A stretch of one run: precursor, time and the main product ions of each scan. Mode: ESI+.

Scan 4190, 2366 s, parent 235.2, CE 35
{"Mz": [86.1],
 "I": [100]}

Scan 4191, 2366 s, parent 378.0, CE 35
{"Mz": [310.0],
 "I": [100]}

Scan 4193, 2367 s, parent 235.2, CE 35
{"Mz": [86.1],
 "I": [100]}

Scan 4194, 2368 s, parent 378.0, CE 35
{"Mz": [310.0],
 "I": [100]}

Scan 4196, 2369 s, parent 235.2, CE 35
{"Mz": [86.1],
 "I": [100]}

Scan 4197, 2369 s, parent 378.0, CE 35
{"Mz": [309.9],
 "I": [100]}

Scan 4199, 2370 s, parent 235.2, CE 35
{"Mz": [86.1],
 "I": [100]}

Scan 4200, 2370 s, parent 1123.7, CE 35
{"Mz": [863.5, 994.6, 1037.7, 1065.6, 1066.6, 1095.6, 1105.7],
 "I": [2, 8, 4, 100, 3, 3, 25]}

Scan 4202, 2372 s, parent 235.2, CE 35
{"Mz": [86.1],
 "I": [100]}

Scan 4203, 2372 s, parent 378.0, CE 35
{"Mz": [310.0],
 "I": [100]}

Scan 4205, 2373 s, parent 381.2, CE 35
{"Mz": [137.2, 191.2, 203.2, 231.2, 257.2, 259.2, 271.2, 297.1, 307.2, 311.2, 313.1, 325.1, 363.2],
 "I": [4, 2, 3, 3, 3, 8, 3, 4, 9, 4, 14, 100, 4]}

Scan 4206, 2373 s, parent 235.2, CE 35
{"Mz": [86.1],
 "I": [100]}

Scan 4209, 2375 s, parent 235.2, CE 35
{"Mz": [86.2],
 "I": [100]}

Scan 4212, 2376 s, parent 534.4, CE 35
{"Mz": [343.2, 354.2, 398.2, 410.2, 422.3, 464.3, 465.3, 466.3, 478.3],
 "I": [4, 2, 2, 41, 4, 19, 71, 100, 7]}

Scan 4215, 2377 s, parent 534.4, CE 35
{"Mz": [343.3, 393.4, 410.3, 422.3, 464.4, 465.3, 466.3, 478.3],
 "I": [5, 2, 40, 4, 23, 70, 100, 8]}

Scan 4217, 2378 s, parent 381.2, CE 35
{"Mz": [137.1, 191.1, 203.2, 231.2, 257.1, 259.2, 271.2, 294.2, 297.2, 307.2, 311.2, 313.1, 325.2, 363.2],
 "I": [4, 3, 4, 4, 3, 8, 3, 2, 4, 8, 4, 11, 100, 4]}

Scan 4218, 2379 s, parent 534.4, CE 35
{"Mz": [343.3, 393.3, 398.3, 410.2, 422.2, 464.4, 465.3, 466.3, 478.3],
 "I": [5, 3, 2, 37, 4, 22, 61, 100, 7]}

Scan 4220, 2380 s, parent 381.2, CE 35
{"Mz": [137.1, 191.2, 203.2, 205.2, 231.3, 257.1, 259.2, 271.2, 294.1, 297.1, 307.3, 311.1, 313.2, 325.1, 363.2],
 "I": [5, 2, 4, 2, 4, 3, 9, 3, 3, 4, 8, 4, 14, 100, 4]}

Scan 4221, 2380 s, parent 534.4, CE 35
{"Mz": [343.3, 393.3, 398.3, 410.3, 422.3, 464.4, 465.3, 466.3, 478.4],
 "I": [6, 3, 2, 37, 4, 24, 67, 100, 7]}

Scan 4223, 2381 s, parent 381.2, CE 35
{"Mz": [137.2, 191.2, 203.2, 231.2, 257.1, 259.2, 271.2, 294.1, 297.2, 307.1, 311.2, 312.0, 313.2, 325.2, 363.2],
 "I": [4, 3, 4, 4, 3, 9, 3, 2, 4, 10, 5, 2, 16, 100, 4]}

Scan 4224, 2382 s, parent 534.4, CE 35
{"Mz": [343.3, 393.2, 410.2, 422.3, 461.3, 464.4, 465.3, 466.4, 478.3],
 "I": [6, 3, 41, 3, 3, 26, 67, 100, 7]}

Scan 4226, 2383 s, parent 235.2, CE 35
{"Mz": [86.1],
 "I": [100]}

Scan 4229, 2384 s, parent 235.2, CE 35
{"Mz": [86.1],
 "I": [100]}

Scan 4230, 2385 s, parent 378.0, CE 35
{"Mz": [310.0],
 "I": [100]}

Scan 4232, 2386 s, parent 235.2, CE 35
{"Mz": [86.1],
 "I": [100]}

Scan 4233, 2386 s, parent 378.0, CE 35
{"Mz": [310.0],
 "I": [100]}

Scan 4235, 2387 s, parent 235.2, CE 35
{"Mz": [86.1],
 "I": [100]}

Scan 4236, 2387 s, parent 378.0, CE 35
{"Mz": [310.0],
 "I": [100]}

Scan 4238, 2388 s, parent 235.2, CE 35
{"Mz": [86.1],
 "I": [100]}

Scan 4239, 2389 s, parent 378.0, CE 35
{"Mz": [310.0],
 "I": [100]}

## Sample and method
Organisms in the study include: Glycyrrhiza glabra, Glycyrrhiza pallidiflora, Glycyrrhiza uralensis
Acquired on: LTQ-FT (Thermo Fisher Scientific)
Sample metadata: tissue: leaf; isolate: KDRI2022_SE34_GU0001; organism: Glycyrrhiza uralensis
Dataset: Comparison of leaf metabolits among Glycyrrhiza species
Accession: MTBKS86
